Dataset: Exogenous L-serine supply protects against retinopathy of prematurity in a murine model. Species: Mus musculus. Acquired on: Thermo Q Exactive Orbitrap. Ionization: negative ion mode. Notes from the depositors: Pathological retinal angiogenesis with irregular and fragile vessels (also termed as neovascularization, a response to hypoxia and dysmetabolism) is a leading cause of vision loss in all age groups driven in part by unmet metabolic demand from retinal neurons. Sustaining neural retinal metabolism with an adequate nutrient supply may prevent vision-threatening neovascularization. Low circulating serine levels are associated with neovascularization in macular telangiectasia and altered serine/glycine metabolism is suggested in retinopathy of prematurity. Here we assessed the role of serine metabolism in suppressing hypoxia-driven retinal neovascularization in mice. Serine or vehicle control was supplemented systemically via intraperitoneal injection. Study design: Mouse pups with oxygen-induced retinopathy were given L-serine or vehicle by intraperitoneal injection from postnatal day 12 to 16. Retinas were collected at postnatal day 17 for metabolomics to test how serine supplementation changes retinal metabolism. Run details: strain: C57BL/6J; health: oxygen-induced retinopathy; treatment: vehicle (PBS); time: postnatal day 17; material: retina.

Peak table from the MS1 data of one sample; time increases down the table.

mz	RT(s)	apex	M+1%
92.046	687	2.0e4	-
76.530	687	1.8e4	-
78.372	688	6.9e4	-
183.969	688	6.9e4	-
88.474	688	6.4e4	-
84.584	688	5.8e4	-
668.055	688	5.5e4	-
134.020	688	4.9e4	-
69.880	688	4.0e4	-
134.033	688	3.3e4	-
87.748	688	3.0e4	-
79.561	688	3.0e4	-
462.226	688	2.9e4	-
69.035	688	2.7e4	-
95.193	688	2.5e4	-
115.503	688	2.4e4	-
85.533	688	2.3e4	-
148.049	690	1.0e5	-
129.037	690	8.0e4	-
221.871	690	5.2e4	-
115.558	690	5.0e4	-
411.983	690	3.8e4	-
905.965	690	3.2e4	-
100.665	690	2.9e4	-
84.243	690	2.7e4	-
86.852	690	2.6e4	-
91.718	690	2.6e4	-
81.548	690	2.4e4	-
247.092	690	2.3e4	-
69.932	690	2.1e4	-
67.031	690	2.0e4	-
87.075	690	1.9e4	-
133.040	691	7.5e4	-
132.055	691	7.0e4	-
84.583	691	6.4e4	-
157.050	691	5.8e4	-
221.946	691	5.7e4	-
145.050	691	5.5e4	-
91.029	691	5.3e4	-
163.998	691	4.6e4	-
121.051	691	4.1e4	-
123.988	691	3.6e4	-
293.041	691	3.5e4	-
69.352	691	1.9e4	-
96.976	692	6.1e4	-
168.980	692	2.9e4	-
253.216	692	2.8e4	-
83.820	692	2.6e4	-
168.989	692	2.6e4	-
132.985	693	9.3e4	-
335.042	693	3.7e4	-
221.873	693	2.8e4	-
157.289	693	2.6e4	-
197.974	693	2.1e4	-
270.930	693	1.8e4	-
133.041	695	8.5e4	-
123.060	695	3.3e4	-
204.999	695	2.6e4	-
78.373	695	2.6e4	-
223.944	695	2.4e4	-
240.036	695	2.4e4	-
905.979	695	1.7e4	-
74.023	696	4.0e4	-
114.018	696	3.2e4	-
231.954	696	2.7e4	-
217.834	696	2.2e4	-
192.016	696	2.1e4	-
815.075	696	1.6e4	-
129.037	696	1.4e4	-
314.017	697	4.3e4	-
131.035	697	2.8e4	-
134.022	697	2.0e4	-
260.057	697	1.9e4	-
96.968	699	5.6e4	-
347.039	699	3.9e4	-
103.002	699	2.3e4	-
282.028	699	2.0e4	-
254.052	699	1.7e4	-
99.924	699	1.6e4	-
241.029	699	1.3e4	-
113.023	699	1.2e4	-
495.100	700	6.8e4	54
296.007	700	5.1e4	-
194.904	700	4.8e4	-
321.062	700	3.0e4	-
125.898	700	2.3e4	-
168.076	700	1.9e4	-
128.966	700	1.6e4	-
426.021	701	9.0e4	-
314.964	701	7.1e4	-
313.968	701	2.2e4	-
209.029	701	1.7e4	-
232.938	701	1.6e4	-
327.001	701	1.3e4	-
215.935	703	2.0e4	-
308.991	703	1.7e4	-
115.025	704	1.2e4	-
142.049	705	4.4e4	-
72.992	705	3.5e4	-
421.051	705	2.2e4	-
343.090	705	1.9e4	-
137.026	705	1.9e4	-
83.013	705	1.4e4	-
660.155	705	1.3e4	-
175.017	705	1.3e4	-
116.070	707	4.7e4	-
300.043	708	4.3e4	-
262.128	708	3.6e4	-
73.028	710	8.0e4	-
160.096	710	6.9e4	10
146.081	710	1.4e4	-
258.037	711	8.7e4	10
243.026	711	4.8e4	-
83.013	711	2.3e4	-
248.020	711	1.3e4	-
571.230	711	1.2e4	-
365.134	713	3.6e4	31
125.016	713	2.9e4	-
154.946	714	2.6e4	-
90.970	715	7.7e4	-
297.971	715	2.0e4	-
116.927	717	8.4e4	-
328.081	717	7.2e4	10
131.035	717	5.9e4	-
194.904	717	4.3e4	-
157.050	717	3.9e4	-
219.061	717	3.2e4	-
118.040	717	3.1e4	-
105.044	717	2.6e4	-
134.034	717	1.8e4	-
144.055	717	1.6e4	-
149.008	717	1.6e4	-
116.024	717	1.5e4	-
121.039	717	1.4e4	-
202.987	717	1.3e4	-
110.035	718	2.5e4	-
94.962	718	2.0e4	-
171.040	718	1.9e4	-
296.085	718	1.7e4	-
275.100	718	1.5e4	-
146.071	718	1.4e4	-
225.048	718	1.4e4	-
202.072	718	1.3e4	-
132.055	719	8.7e4	7
256.093	719	8.0e4	12
145.050	719	6.8e4	-
91.029	719	5.5e4	-
141.065	719	5.3e4	-
121.051	719	4.5e4	-
92.024	719	3.9e4	-
122.035	719	3.7e4	-
120.055	719	3.7e4	-
148.050	719	3.3e4	-
133.050	719	3.2e4	-
159.066	719	3.0e4	-
81.044	719	2.9e4	-
186.077	719	2.9e4	-
130.040	719	2.8e4	-
82.040	719	2.7e4	-
283.104	719	2.3e4	-
175.061	719	2.0e4	-
162.066	719	1.9e4	-
149.045	719	1.8e4	-
190.072	719	1.7e4	-
230.113	719	1.6e4	-
189.077	719	1.4e4	-
160.050	719	1.4e4	-
213.088	719	1.4e4	-
216.088	719	1.3e4	-
173.082	719	1.2e4	-
163.061	720	6.1e4	-
88.053	720	4.7e4	-
171.066	720	3.4e4	-
120.019	720	2.8e4	-
82.029	720	2.7e4	-
90.008	720	2.4e4	-
150.066	720	2.3e4	-
108.019	720	2.0e4	-
172.061	720	1.8e4	-
138.066	720	1.5e4	-
198.077	720	1.3e4	-
111.055	720	1.2e4	-
92.046	722	3.8e4	-
124.050	722	1.6e4	-
212.103	722	1.3e4	-
168.017	722	1.2e4	-
152.043	723	5.1e4	-
186.018	723	3.4e4	-
131.058	723	2.9e4	-
291.166	723	2.6e4	-
89.036	723	2.2e4	-
392.200	723	1.8e4	-
261.130	725	6.8e4	-
128.053	725	4.6e4	-
193.034	725	4.6e4	-
125.898	725	3.1e4	-
283.112	726	5.8e4	-
429.057	726	3.8e4	-
276.130	726	2.6e4	-
120.019	726	2.4e4	-
94.996	726	2.0e4	-
97.027	726	1.7e4	-
78.372	726	1.7e4	-
162.039	726	1.3e4	-
88.024	727	1.0e5	-
88.054	727	8.8e4	-
125.034	727	6.2e4	-
123.981	727	4.4e4	-
132.985	727	4.2e4	-
233.993	727	3.1e4	-
407.199	727	2.1e4	-
94.996	727	1.8e4	-
88.476	727	1.6e4	-
669.339	727	1.5e4	-
144.580	727	1.4e4	-
200.996	727	1.4e4	-
145.541	727	1.4e4	-
182.985	727	1.3e4	-
205.866	727	1.3e4	-
69.907	727	1.3e4	-
353.901	727	1.3e4	-
298.112	729	6.6e4	9
101.071	729	6.0e4	-
114.018	729	5.5e4	-
125.899	729	4.8e4	-
148.050	729	4.5e4	-
201.018	729	3.8e4	-
171.066	729	3.8e4	-
136.050	729	3.7e4	-
134.034	729	3.5e4	-
95.024	729	3.1e4	-
123.055	729	2.8e4	-
107.024	729	2.5e4	-
98.023	729	2.4e4	-
177.077	729	2.1e4	-
97.039	729	1.9e4	-
68.013	729	1.5e4	-
187.061	729	1.5e4	-
88.475	729	1.3e4	-
225.088	729	1.2e4	-
314.077	729	1.2e4	-
134.022	729	1.2e4	-
167.042	730	1.0e5	-
291.130	730	6.1e4	9
84.044	730	3.0e4	-
277.058	730	2.7e4	-
100.932	730	2.5e4	-
84.587	730	1.7e4	-
110.023	730	1.4e4	-
277.114	730	1.4e4	-
183.016	730	1.3e4	-
144.582	730	1.2e4	-
86.023	730	1.2e4	-
313.112	731	6.2e4	-
303.130	731	5.1e4	9
487.177	731	1.6e4	-
185.092	731	1.5e4	-
111.019	731	1.2e4	-
215.066	731	1.2e4	-
319.026	733	5.8e4	-
292.057	733	3.0e4	-
466.122	733	2.8e4	-
358.091	733	2.2e4	-
341.108	733	2.2e4	-
299.096	733	1.3e4	-
195.049	734	5.4e4	-
297.971	734	2.4e4	-
94.962	734	2.0e4	-
175.023	734	1.6e4	-
115.919	734	1.5e4	-
201.050	734	1.5e4	-
87.007	735	4.9e4	-
182.011	735	2.9e4	-
265.020	735	2.7e4	-
203.833	735	2.3e4	-
276.062	735	2.1e4	-
314.964	735	2.0e4	-
196.993	735	1.9e4	-
183.999	735	1.7e4	-
281.977	735	1.6e4	-
196.865	736	8.8e4	-
243.037	736	6.0e4	-
194.904	736	5.4e4	-
279.565	736	3.6e4	-
261.037	736	3.0e4	-
243.965	736	2.5e4	-
190.016	736	1.9e4	-
299.960	736	1.5e4	-
118.997	738	7.5e4	-
234.912	738	6.7e4	-
351.056	738	6.0e4	11
221.983	738	4.8e4	-
252.923	738	4.5e4	-
227.970	738	2.1e4	-
204.998	738	2.0e4	-
214.831	738	1.9e4	-
198.864	738	1.9e4	-
312.890	738	1.5e4	-
435.124	738	1.4e4	-
402.994	739	1.1e5	11
298.023	739	7.3e4	11
212.833	739	2.3e4	-
316.033	739	1.9e4	-
198.916	739	1.8e4	-
356.998	739	1.7e4	-
205.988	739	1.5e4	-
259.012	739	1.5e4	-
260.088	740	4.3e4	12
665.067	740	3.8e4	28
215.114	740	3.5e4	-
387.009	740	2.3e4	-
332.029	740	2.3e4	32
205.831	740	2.1e4	-
296.868	740	2.0e4	-
297.010	740	1.4e4	-
96.985	742	7.8e4	-
96.951	742	7.3e4	-
78.970	742	6.4e4	-
423.160	742	5.1e4	-
395.129	742	2.1e4	-
194.994	742	1.2e4	-
93.045	742	1.2e4	-
214.047	745	6.5e4	-
409.144	745	5.6e4	23
536.068	745	2.1e4	-
317.098	745	2.0e4	-
204.999	745	1.7e4	-
437.175	746	4.1e4	-
390.899	746	3.4e4	-
198.982	746	2.7e4	-
394.845	746	2.6e4	-
196.949	746	2.3e4	-
178.939	746	1.5e4	-
185.901	746	1.3e4	-
610.797	746	1.2e4	-
428.025	747	9.6e4	13
414.844	747	9.3e4	4
512.822	747	5.3e4	-
585.076	747	4.4e4	16
319.042	747	4.4e4	-
278.949	747	3.8e4	-
80.962	747	3.1e4	-
152.926	747	2.8e4	-
254.903	747	1.9e4	-
474.811	747	1.5e4	-
216.927	748	5.0e4	-
314.904	748	3.3e4	-
223.986	748	2.1e4	-
412.881	748	1.9e4	-
266.957	748	1.5e4	-
118.950	748	1.3e4	-
96.986	750	9.0e4	-
78.971	750	6.8e4	-
168.989	750	6.2e4	-
78.945	750	5.2e4	-
196.011	750	2.5e4	-
145.050	751	2.8e4	-
188.103	751	1.2e4	-
473.080	753	7.4e4	13
200.055	753	5.4e4	-
303.177	753	4.6e4	-
244.045	753	2.8e4	-
108.036	753	2.4e4	-
129.042	753	1.7e4	-
428.097	753	1.7e4	-
286.069	753	1.7e4	-
121.518	753	1.7e4	-
540.992	753	1.5e4	-
78.372	753	1.4e4	-
423.041	753	1.4e4	-
241.544	753	1.3e4	-
500.984	753	1.3e4	-
96.008	754	9.8e4	-
615.258	754	8.8e4	33
629.273	754	7.6e4	42
226.034	754	5.6e4	-
304.080	754	4.2e4	-
226.047	754	4.0e4	-
601.242	754	3.8e4	35
152.994	754	3.0e4	-
155.045	754	3.0e4	-
325.064	754	2.4e4	-
580.078	754	2.0e4	-
156.065	754	1.7e4	-
306.075	754	1.4e4	-
84.587	754	1.4e4	-
151.038	754	1.4e4	-
182.044	754	1.3e4	-
242.079	754	1.3e4	-
240.546	755	1.0e5	17
643.290	755	6.0e4	31
461.026	755	5.8e4	-
607.173	755	5.4e4	26
403.007	755	3.9e4	-
241.082	755	2.9e4	-
275.124	755	2.8e4	-
181.026	755	2.6e4	-
452.048	755	2.4e4	-
363.051	755	1.9e4	-
84.008	755	1.6e4	-
